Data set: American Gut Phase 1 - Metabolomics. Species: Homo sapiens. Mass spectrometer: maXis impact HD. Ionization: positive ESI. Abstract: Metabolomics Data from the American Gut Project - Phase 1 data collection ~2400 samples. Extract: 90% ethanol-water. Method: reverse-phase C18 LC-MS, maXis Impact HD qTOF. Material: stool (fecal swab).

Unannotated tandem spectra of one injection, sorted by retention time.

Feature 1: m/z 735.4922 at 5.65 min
(117.070 5) (193.129 9) (210.116 6) (213.058 7) (343.326 5) (371.161 11) (419.171 6) (443.744 5) (519.274 6) (660.886 7)
(670.406 5) (720.453 5) (724.402 9) (735.485 100)

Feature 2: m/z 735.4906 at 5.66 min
(87.045 9) (88.045 8) (89.058 20) (102.067 9) (262.148 10) (368.260 13) (385.172 11) (448.918 8) (454.693 8) (507.275 7)
(723.976 8) (733.350 13) (733.390 10) (735.487 100)

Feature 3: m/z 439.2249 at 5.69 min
(83.086 6) (87.046 8) (115.076 6) (161.129 6) (259.169 14) (261.088 7) (287.994 6) (319.192 19) (371.171 6) (379.212 24)
(416.261 6) (423.339 12) (437.239 14) (439.231 100)

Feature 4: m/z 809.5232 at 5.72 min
(117.089 4) (119.086 4) (133.088 10) (325.227 4) (359.261 6) (385.179 6) (466.294 4) (467.339 4) (525.295 4) (564.244 4)
(737.507 31) (738.504 5) (765.233 4) (809.524 100)

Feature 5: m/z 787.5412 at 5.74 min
(101.095 10) (103.075 10) (115.055 8) (117.089 16) (131.070 100) (132.073 10) (183.116 9) (189.116 13) (271.206 8) (363.230 14)
(406.415 8) (693.467 23) (785.391 9) (785.474 11)

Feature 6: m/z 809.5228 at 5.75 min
(133.082 5) (243.153 4) (347.199 4) (393.206 5) (432.126 5) (511.277 4) (611.884 4) (737.379 4) (737.502 19) (738.500 11)
(805.057 4) (806.544 7) (806.588 4) (809.521 100)

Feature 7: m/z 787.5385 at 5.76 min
(117.085 29) (131.068 100) (131.085 30) (175.135 47) (187.144 23) (189.121 33) (247.150 49) (305.199 60) (666.733 31) (693.474 31)
(783.468 22) (784.957 31) (785.379 23) (785.470 27)

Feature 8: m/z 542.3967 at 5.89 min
(81.066 49) (103.039 98) (121.100 54) (133.086 61) (166.091 77) (213.185 49) (219.184 49) (254.147 53) (273.250 47) (359.257 47)
(525.362 99) (539.313 100) (540.324 58) (540.418 58)

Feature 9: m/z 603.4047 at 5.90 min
(121.066 8) (133.086 20) (135.117 10) (145.104 8) (147.125 10) (166.093 8) (213.186 16) (229.195 12) (305.258 8) (469.274 8)
(529.302 20) (561.364 12) (601.416 11) (603.407 100)

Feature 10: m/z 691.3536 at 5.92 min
(123.117 15) (133.085 16) (155.103 16) (172.118 15) (177.113 20) (529.291 33) (529.341 15) (530.304 17) (553.330 16) (601.837 14)
(615.348 14) (676.087 14) (689.456 23) (691.351 100)

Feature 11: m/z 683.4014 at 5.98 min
(89.060 14) (133.084 8) (155.086 8) (177.112 9) (209.109 7) (243.156 9) (621.354 7) (625.394 14) (680.925 16) (681.312 11)
(681.371 13) (681.414 9) (681.774 10) (683.399 100)

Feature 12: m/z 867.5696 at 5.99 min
(131.067 6) (167.081 6) (560.316 6) (669.319 6) (749.306 7) (795.552 28) (796.548 13) (797.543 11) (805.420 12) (864.605 8)
(865.421 15) (865.562 6) (865.675 6) (867.565 100)

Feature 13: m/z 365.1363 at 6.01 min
(87.041 11) (111.115 5) (114.051 5) (116.065 6) (147.053 4) (149.138 6) (162.135 6) (203.095 6) (331.125 4) (341.764 6)
(359.385 5) (363.285 3) (365.139 100)

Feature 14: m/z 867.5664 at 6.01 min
(81.069 8) (195.140 7) (385.186 9) (511.300 6) (512.238 7) (525.276 6) (795.535 27) (805.383 7) (863.622 9) (864.034 7)
(864.480 7) (865.413 28) (865.509 10) (867.569 100)

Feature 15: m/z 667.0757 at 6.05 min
(85.101 17) (89.058 69) (133.085 89) (166.091 25) (177.111 63) (199.126 22) (221.141 21) (232.130 20) (291.234 18) (451.228 17)
(664.453 15) (665.379 30) (665.420 33) (667.074 100)

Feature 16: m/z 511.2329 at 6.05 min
(89.058 7) (133.085 5) (173.020 5) (177.111 5) (379.197 5) (393.206 10) (407.218 6) (451.215 10) (452.214 10) (452.256 6)
(453.209 5) (454.227 5) (509.313 6) (511.233 100)

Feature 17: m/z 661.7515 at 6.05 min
(89.059 74) (102.067 29) (121.064 29) (124.081 23) (127.143 17) (133.085 100) (177.113 74) (188.104 23) (221.137 64) (232.128 19)
(247.204 40) (407.198 22) (659.408 53) (659.912 48)

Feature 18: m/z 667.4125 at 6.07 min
(89.058 80) (117.089 25) (133.085 89) (166.088 22) (177.112 39) (210.118 27) (221.140 38) (247.208 25) (254.138 21) (291.233 25)
(407.206 21) (665.423 45) (665.758 57) (667.412 100)

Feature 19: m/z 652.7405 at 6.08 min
(85.101 21) (89.058 72) (121.064 24) (133.085 100) (166.090 20) (177.112 66) (188.103 21) (221.140 21) (247.206 23) (646.724 24)
(647.059 20) (650.748 52) (651.084 33) (652.736 96)

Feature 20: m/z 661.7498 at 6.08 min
(85.100 26) (87.042 34) (89.058 90) (121.065 18) (133.085 100) (146.094 20) (165.090 19) (177.111 66) (188.104 20) (221.139 34)
(243.150 24) (247.207 30) (265.163 24) (291.231 26)

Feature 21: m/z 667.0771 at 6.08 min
(89.058 80) (121.064 17) (133.086 100) (144.077 20) (147.081 18) (177.112 68) (221.141 25) (232.132 23) (247.207 27) (291.232 22)
(495.259 17) (661.733 18) (665.422 27) (667.076 91)

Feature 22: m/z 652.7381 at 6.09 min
(85.099 17) (89.058 66) (133.085 77) (166.090 22) (177.113 63) (221.139 29) (291.229 20) (451.223 20) (645.402 16) (646.723 16)
(647.063 16) (650.747 38) (651.081 44) (652.734 100)

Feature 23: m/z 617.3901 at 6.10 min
(85.100 16) (87.043 21) (89.058 68) (102.067 19) (121.064 26) (124.080 18) (133.085 100) (146.094 14) (165.091 15) (168.106 14)
(177.112 66) (221.138 43) (247.205 20) (291.232 28)

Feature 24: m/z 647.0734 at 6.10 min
(87.043 21) (89.059 94) (121.064 27) (124.080 19) (133.085 100) (155.099 23) (177.112 77) (199.126 18) (221.138 31) (243.153 23)
(247.205 18) (265.165 17) (291.230 24) (355.230 18)

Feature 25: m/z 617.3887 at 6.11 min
(80.053 17) (85.099 25) (87.043 23) (89.058 74) (121.063 27) (133.085 100) (146.093 17) (155.098 28) (165.090 19) (177.112 56)
(199.123 17) (221.138 35) (247.205 24) (291.232 18)

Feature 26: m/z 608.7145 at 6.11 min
(85.099 33) (89.058 82) (121.064 26) (133.085 100) (144.078 16) (146.095 18) (166.091 27) (177.112 69) (210.115 20) (221.139 29)
(247.207 21) (291.229 19) (606.721 17) (608.708 61)

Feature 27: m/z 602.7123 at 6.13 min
(85.100 18) (87.042 16) (89.058 69) (102.066 13) (121.064 21) (124.080 19) (133.085 100) (168.106 15) (177.111 52) (199.125 18)
(221.137 29) (243.152 17) (247.205 17) (291.231 18)

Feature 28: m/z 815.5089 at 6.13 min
(87.043 11) (89.058 39) (131.070 9) (133.086 51) (177.111 27) (199.128 9) (221.138 22) (247.206 19) (265.165 21) (291.231 18)
(407.205 8) (451.229 9) (813.012 100) (813.513 96)

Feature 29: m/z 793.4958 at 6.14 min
(87.042 7) (89.058 28) (131.070 7) (133.085 37) (177.111 20) (199.126 7) (221.137 17) (243.153 7) (247.205 12) (265.166 13)
(291.232 12) (335.258 7) (791.000 100) (791.500 88)

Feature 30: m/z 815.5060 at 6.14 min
(87.043 10) (89.058 26) (121.065 9) (131.069 9) (133.085 39) (177.111 25) (221.138 21) (243.151 11) (247.206 13) (265.166 11)
(291.233 16) (811.538 8) (813.011 99) (813.513 100)

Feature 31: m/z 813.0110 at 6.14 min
(87.042 8) (89.058 24) (131.071 8) (133.086 42) (177.111 30) (221.137 12) (243.151 8) (247.206 19) (265.163 7) (291.232 16)
(804.495 8) (810.536 28) (811.035 34) (813.011 100)

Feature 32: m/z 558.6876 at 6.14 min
(85.099 29) (87.042 21) (89.058 92) (102.068 24) (121.064 35) (124.080 23) (133.085 100) (146.094 22) (155.099 30) (166.090 18)
(177.112 69) (199.126 23) (221.138 34) (291.233 20)

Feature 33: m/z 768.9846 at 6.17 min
(87.042 9) (89.058 29) (121.064 13) (133.085 49) (177.111 21) (221.138 17) (227.201 14) (243.153 7) (247.205 20) (265.164 8)
(291.233 18) (766.512 33) (767.011 25) (768.985 100)

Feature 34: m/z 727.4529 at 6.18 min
(87.043 12) (89.058 31) (121.063 10) (133.086 44) (177.111 30) (199.126 10) (221.138 19) (227.201 46) (243.153 11) (247.204 12)
(265.165 14) (291.235 18) (724.960 100) (725.463 75)

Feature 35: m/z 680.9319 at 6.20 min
(85.100 12) (89.058 40) (133.085 53) (177.112 33) (221.138 15) (227.201 44) (247.207 23) (291.230 18) (672.421 12) (677.409 26)
(678.415 18) (678.452 26) (679.409 23) (680.932 100)

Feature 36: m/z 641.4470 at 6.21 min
(89.058 15) (121.063 7) (133.085 23) (165.091 4) (177.112 14) (199.126 5) (221.138 9) (227.201 100) (228.204 17) (243.153 6)
(247.206 5) (639.385 77) (639.885 48) (641.447 10)

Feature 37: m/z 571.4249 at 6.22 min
(89.059 8) (133.085 11) (177.112 5) (221.139 3) (227.201 100) (228.205 17) (553.395 18) (554.400 5) (571.425 12)

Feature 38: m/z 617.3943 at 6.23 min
(89.058 16) (121.065 5) (133.085 17) (177.111 9) (221.138 6) (227.200 100) (228.204 22) (291.233 5) (419.226 5) (597.420 14)
(614.447 40) (614.893 13) (615.394 9) (615.449 15)

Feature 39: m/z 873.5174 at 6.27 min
(103.036 2) (133.087 2) (787.408 2) (788.426 2) (809.395 2) (810.389 2) (815.510 6) (816.513 3) (869.417 7) (869.568 8)
(870.420 4) (870.562 4) (871.418 3) (873.519 100)

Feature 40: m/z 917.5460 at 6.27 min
(103.040 2) (177.109 1) (213.107 1) (247.204 1) (773.417 1) (831.444 2) (859.544 4) (860.552 3) (861.530 1) (913.591 7)
(913.635 6) (914.597 5) (915.601 2) (917.546 100)

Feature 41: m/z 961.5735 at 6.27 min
(103.038 2) (131.070 1) (133.088 2) (235.119 1) (247.201 2) (291.230 1) (345.153 1) (875.466 3) (903.568 9) (904.570 3)
(957.443 2) (957.619 9) (958.629 8) (961.570 100)

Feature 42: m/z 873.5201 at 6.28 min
(103.037 1) (133.086 1) (729.408 1) (787.400 1) (815.513 6) (816.515 2) (869.412 3) (869.570 8) (870.412 3) (870.570 4)
(871.418 2) (871.585 1) (872.005 1) (873.520 100)

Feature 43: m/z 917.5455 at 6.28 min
(87.041 1) (103.037 2) (133.083 1) (247.207 2) (291.227 1) (653.338 1) (831.433 3) (859.539 6) (860.541 2) (861.544 1)
(913.598 9) (914.586 3) (915.630 1) (917.544 100)

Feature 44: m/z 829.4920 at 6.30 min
(89.059 1) (103.037 1) (133.085 1) (177.112 1) (271.149 1) (685.378 1) (743.383 2) (744.384 1) (771.486 6) (772.489 2)
(825.541 6) (826.545 4) (827.536 2) (829.495 100)

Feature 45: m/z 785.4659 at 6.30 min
(89.058 1) (103.038 1) (133.085 2) (177.111 1) (521.260 1) (641.347 1) (699.359 2) (727.459 6) (728.469 3) (781.512 5)
(782.407 1) (782.514 2) (783.395 2) (785.468 100)

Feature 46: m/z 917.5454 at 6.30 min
(103.037 2) (177.109 1) (247.205 1) (248.210 1) (831.447 1) (859.529 4) (860.542 2) (861.573 1) (913.453 1) (913.605 12)
(914.593 4) (915.095 1) (915.580 1) (917.547 100)

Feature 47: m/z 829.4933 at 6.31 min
(89.058 1) (103.038 2) (133.085 1) (165.090 1) (177.111 1) (247.202 1) (248.205 1) (743.388 2) (771.489 6) (772.488 2)
(825.540 6) (826.539 4) (827.549 1) (829.494 100)

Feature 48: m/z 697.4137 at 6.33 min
(89.057 1) (133.084 1) (214.120 1) (229.068 1) (433.198 1) (611.303 2) (612.301 1) (639.408 7) (640.412 3) (641.417 1)
(694.459 2) (695.368 1) (695.420 1) (697.413 100)

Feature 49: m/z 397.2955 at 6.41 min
(85.100 7) (89.059 37) (121.064 22) (133.083 13) (165.089 13) (183.101 7) (209.114 14) (227.127 7) (247.207 13) (271.153 100)
(272.156 33) (291.233 11) (395.290 6) (397.298 23)

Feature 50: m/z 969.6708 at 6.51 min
(131.084 4) (181.100 5) (255.213 4) (433.295 3) (532.372 3) (613.373 2) (727.373 4) (913.480 3) (965.587 5) (965.721 4)
(967.458 18) (967.554 3) (967.593 4) (969.669 100)

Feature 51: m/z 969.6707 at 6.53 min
(131.085 4) (189.122 3) (199.150 3) (493.331 3) (609.374 3) (667.347 4) (673.404 3) (727.364 3) (876.011 3) (913.473 4)
(965.511 3) (967.446 14) (967.585 3) (969.669 100)

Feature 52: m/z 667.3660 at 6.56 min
(131.084 6) (133.085 6) (165.089 7) (426.299 6) (427.282 11) (487.304 15) (523.285 6) (545.349 9) (547.326 13) (605.361 10)
(607.340 27) (608.344 13) (665.388 22) (667.372 100)

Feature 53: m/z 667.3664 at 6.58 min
(89.056 5) (133.088 7) (177.112 4) (283.263 5) (427.278 7) (487.307 6) (547.331 10) (548.324 5) (607.348 12) (608.344 7)
(664.408 5) (664.465 4) (665.387 21) (667.368 100)

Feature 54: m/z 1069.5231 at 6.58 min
(709.392 10) (769.421 14) (770.423 7) (829.434 6) (887.486 8) (889.454 6) (890.461 8) (947.496 10) (949.469 17) (1007.520 7)
(1009.492 18) (1010.494 9) (1067.538 52) (1069.526 100)

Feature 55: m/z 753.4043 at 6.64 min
(89.057 3) (177.115 6) (453.298 5) (513.318 8) (573.346 5) (633.364 10) (634.367 3) (691.401 3) (693.381 9) (694.391 5)
(750.427 4) (751.425 25) (751.509 4) (753.404 100)

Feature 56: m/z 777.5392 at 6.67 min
(89.059 9) (133.087 10) (135.117 6) (144.076 5) (155.097 6) (159.115 5) (171.113 5) (247.209 4) (707.127 5) (735.473 5)
(754.124 5) (775.498 5) (775.557 6) (777.537 100)

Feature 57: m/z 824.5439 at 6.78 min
(133.084 11) (177.111 5) (203.129 5) (221.143 6) (255.230 9) (256.231 5) (265.162 5) (303.137 5) (765.409 6) (820.591 5)
(821.584 5) (821.996 6) (822.522 8) (824.541 100)

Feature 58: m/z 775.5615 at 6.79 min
(89.059 9) (124.080 3) (133.085 4) (177.112 5) (179.114 3) (255.232 100) (256.231 11) (757.530 6) (771.460 3) (771.793 5)
(772.480 6) (772.525 3) (775.550 17)

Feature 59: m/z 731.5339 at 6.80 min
(89.058 9) (133.085 11) (147.118 5) (177.114 4) (189.165 3) (221.143 4) (255.232 100) (256.235 26) (431.309 4) (491.320 4)
(507.269 4) (671.397 4) (713.511 7) (731.536 18)

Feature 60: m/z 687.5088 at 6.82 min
(133.085 7) (255.233 100) (256.236 14) (463.254 4) (669.478 16) (670.495 3) (687.508 31)

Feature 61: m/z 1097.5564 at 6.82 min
(797.444 7) (855.484 6) (857.467 9) (917.486 9) (918.509 5) (976.534 6) (977.512 9) (977.558 9) (1037.524 12) (1038.547 6)
(1093.567 6) (1094.570 5) (1095.580 33) (1097.558 100)

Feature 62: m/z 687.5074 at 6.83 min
(89.058 4) (133.085 8) (255.233 100) (256.235 14) (669.477 15) (670.482 4) (687.510 33)

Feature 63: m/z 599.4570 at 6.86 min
(89.058 4) (133.086 5) (177.111 3) (255.232 100) (256.235 17) (581.426 21) (582.431 6) (599.455 16)

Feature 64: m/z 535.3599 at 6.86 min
(255.232 100) (256.238 8) (413.289 3) (535.362 44)

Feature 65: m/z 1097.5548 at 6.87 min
(737.423 10) (797.461 6) (798.450 9) (857.459 9) (858.485 5) (915.509 6) (917.489 18) (975.538 7) (977.514 10) (1037.552 12)
(1093.558 6) (1094.573 6) (1095.578 43) (1097.556 100)

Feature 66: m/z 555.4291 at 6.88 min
(133.084 4) (255.232 100) (256.237 22) (537.398 29) (538.405 10) (553.335 9) (555.429 12)

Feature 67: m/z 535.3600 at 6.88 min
(89.058 7) (133.085 5) (175.132 4) (255.232 100) (256.232 14) (535.359 32)

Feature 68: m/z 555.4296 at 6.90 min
(89.057 7) (133.086 5) (255.231 100) (256.236 24) (257.240 4) (464.213 3) (537.399 23) (538.404 7) (552.269 13) (553.286 3)
(553.333 18) (553.403 3) (555.429 11)

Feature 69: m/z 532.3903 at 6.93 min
(99.079 16) (101.092 13) (117.090 100) (142.024 11) (146.109 34) (173.125 10) (175.132 67) (233.174 28) (237.123 12) (291.220 14)
(393.262 10) (529.354 10) (530.402 15) (532.397 12)

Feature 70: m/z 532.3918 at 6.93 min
(99.078 8) (101.097 5) (117.091 100) (146.113 11) (163.148 7) (175.134 41) (176.134 6) (204.155 9) (233.171 12) (291.188 5)
(291.216 6) (513.376 6) (530.408 5) (532.389 5)

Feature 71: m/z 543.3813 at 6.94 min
(81.029 15) (117.091 100) (144.083 11) (169.097 18) (175.134 61) (186.122 43) (205.025 11) (215.145 14) (233.183 14) (244.166 19)
(291.214 14) (313.198 11) (349.262 11) (541.477 12)

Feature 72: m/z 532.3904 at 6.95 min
(99.081 6) (101.093 6) (115.074 8) (117.090 100) (137.105 7) (146.110 18) (175.133 66) (204.156 13) (233.177 29) (234.182 9)
(349.260 9) (529.360 5) (530.366 5) (532.396 5)

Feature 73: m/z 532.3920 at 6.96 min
(99.076 8) (108.084 10) (117.091 100) (118.095 8) (119.087 7) (137.106 9) (157.121 8) (175.133 94) (232.189 8) (233.175 33)
(291.214 20) (407.318 10) (415.286 8) (447.252 8)

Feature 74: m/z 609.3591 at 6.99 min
(121.100 3) (369.290 3) (429.299 7) (489.315 14) (490.319 4) (491.321 3) (547.371 5) (549.343 23) (550.341 4) (551.348 3)
(606.370 3) (606.435 5) (607.389 11) (609.360 100)

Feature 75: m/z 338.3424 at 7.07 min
(97.101 7) (109.099 17) (113.084 9) (121.102 16) (123.118 9) (125.098 7) (200.144 7) (220.217 8) (269.079 9) (274.829 8)
(277.223 9) (279.273 10) (321.319 11) (338.344 100)

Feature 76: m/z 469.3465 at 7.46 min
(84.080 68) (135.114 55) (177.162 54) (185.145 50) (187.109 46) (217.192 59) (233.226 48) (249.224 52) (289.286 52) (409.166 48)
(435.325 48) (466.281 48) (466.530 100) (467.223 57)

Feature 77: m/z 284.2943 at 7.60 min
(85.101 7) (89.057 8) (116.109 4) (133.085 5) (161.137 4) (177.112 6) (179.188 4) (225.184 5) (241.873 10) (242.248 5)
(243.882 4) (266.201 5) (282.276 6) (284.296 100)

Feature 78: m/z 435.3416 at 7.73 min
(81.071 6) (98.982 100) (106.076 6) (133.065 8) (163.144 6) (178.999 4) (194.991 4) (279.167 8) (286.181 6) (290.126 6)
(337.128 5) (405.130 6) (433.307 14)

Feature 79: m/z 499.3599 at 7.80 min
(79.037 4) (95.079 3) (97.098 3) (103.037 3) (109.103 4) (130.079 3) (133.086 4) (157.120 4) (177.166 3) (239.214 3)
(247.240 9) (338.340 4) (441.353 4) (499.359 100)

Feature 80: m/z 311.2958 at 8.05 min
(81.071 6) (85.080 7) (97.064 7) (129.078 7) (139.107 5) (215.185 7) (217.162 6) (225.224 7) (243.206 5) (270.283 7)
(277.220 6) (309.134 7) (309.308 16) (311.297 100)

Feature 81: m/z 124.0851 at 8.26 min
(83.060 8) (84.061 8) (124.087 100)

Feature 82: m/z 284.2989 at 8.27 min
(109.097 56) (144.092 46) (155.135 35) (159.071 44) (163.149 46) (201.867 42) (202.879 39) (223.877 42) (241.861 40) (243.140 51)
(261.900 100) (266.258 39) (282.272 37)

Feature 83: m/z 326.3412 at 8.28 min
(88.075 16) (89.053 7) (145.101 9) (169.081 8) (177.112 9) (215.180 12) (263.238 8) (269.130 7) (284.290 18) (289.099 7)
(301.680 9) (309.176 11) (324.327 8) (326.345 100)

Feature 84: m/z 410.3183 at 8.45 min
(81.065 7) (95.081 7) (121.105 11) (123.114 6) (124.118 8) (135.115 11) (150.069 6) (151.075 46) (152.081 7) (191.108 14)
(203.183 10) (206.125 6) (393.357 6) (410.317 100)

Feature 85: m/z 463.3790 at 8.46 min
(95.087 11) (119.085 11) (123.080 16) (123.115 14) (139.067 20) (147.117 11) (153.095 11) (165.090 14) (220.232 10) (259.169 11)
(281.049 14) (283.180 13) (445.377 14) (463.383 100)

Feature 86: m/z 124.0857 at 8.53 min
(83.058 12) (124.086 100)

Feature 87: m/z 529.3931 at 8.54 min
(87.042 19) (108.085 31) (115.074 9) (117.091 100) (118.091 14) (137.111 19) (146.112 34) (166.129 8) (175.133 94) (176.139 16)
(233.174 46) (255.228 7) (291.216 20) (349.256 8)

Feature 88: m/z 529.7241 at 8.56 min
(87.041 9) (99.080 9) (113.098 7) (115.074 11) (117.089 100) (118.094 7) (146.113 8) (175.134 86) (176.137 7) (191.179 8)
(204.151 8) (233.177 31) (234.169 9) (357.282 9)

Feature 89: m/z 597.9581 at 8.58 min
(81.029 49) (87.043 29) (101.093 22) (115.110 86) (117.089 72) (173.153 100) (175.130 56) (185.134 49) (214.153 50) (233.173 43)
(243.172 16) (272.201 24) (299.255 24) (429.280 21)

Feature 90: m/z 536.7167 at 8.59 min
(81.030 58) (87.042 20) (99.076 34) (115.074 25) (117.089 98) (142.024 23) (175.132 100) (186.122 34) (215.148 34) (233.175 19)
(244.170 26) (281.289 25) (282.291 33) (291.217 27)

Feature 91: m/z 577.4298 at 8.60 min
(81.068 26) (86.059 61) (144.101 31) (175.134 24) (233.174 24) (279.228 19) (334.236 22) (352.254 54) (557.457 35) (558.455 22)
(559.476 100) (560.477 32) (561.493 33) (575.473 40)
